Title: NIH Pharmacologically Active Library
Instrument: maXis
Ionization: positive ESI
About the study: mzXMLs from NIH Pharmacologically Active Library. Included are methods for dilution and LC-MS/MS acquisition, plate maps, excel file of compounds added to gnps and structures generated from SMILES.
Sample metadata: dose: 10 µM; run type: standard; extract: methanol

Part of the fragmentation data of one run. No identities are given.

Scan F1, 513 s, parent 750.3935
709.377:100 710.379:71 711.379:52 693.352:26 712.387:25 695.341:16 696.351:11 694.360:11 653.316:10 317.031:6

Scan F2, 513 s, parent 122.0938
107.072:100 106.063:82 108.073:65 122.096:29 57.052:25 92.075:24 93.061:23 84.071:22 120.081:21 95.080:16

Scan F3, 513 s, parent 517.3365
251.046:100 307.110:90 363.172:83 364.173:31 515.354:31 308.113:23 420.236:13 253.043:13 183.123:11 315.272:11

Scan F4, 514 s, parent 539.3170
497.278:100 498.281:49 441.213:43 442.219:18 499.276:10 500.302:7 537.402:6 385.154:6 537.266:5 441.068:4

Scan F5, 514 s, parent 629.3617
419.237:100 307.115:88 178.054:67 274.767:63 357.156:63 497.279:62 156.003:61 101.066:60 231.035:59 199.075:56

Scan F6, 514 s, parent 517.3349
251.047:100 363.170:52 307.111:46 364.181:39 252.049:36 419.228:15 308.115:14 119.022:13 95.086:11 477.288:11

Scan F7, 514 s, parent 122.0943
106.064:100 107.073:74 122.096:73 108.074:71 93.058:43 81.879:41 107.891:28 104.889:12 106.977:11

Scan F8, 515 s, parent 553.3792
550.629:100 551.359:68 120.082:34 551.624:33 419.326:31 345.210:28 351.156:27 305.224:26 147.109:25 184.891:25

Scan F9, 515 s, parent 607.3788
383.136:100 495.263:80 327.078:70 355.077:51 605.408:51 607.378:51 496.265:51 439.204:43 328.087:39 315.186:31

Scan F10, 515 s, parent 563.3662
561.393:100 114.101:49 289.283:49 561.334:48 143.015:46 231.168:46 147.119:44 122.097:43 354.165:41 261.067:40

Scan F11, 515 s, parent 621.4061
619.416:100 551.329:72 439.210:71 552.315:66 394.176:64 465.234:45 109.079:44 210.106:44 577.467:44 618.307:43

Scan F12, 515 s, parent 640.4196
122.098:100 363.172:53 311.288:26 620.253:26 556.377:24 637.400:24 283.261:24 129.987:23 375.205:23 534.461:23
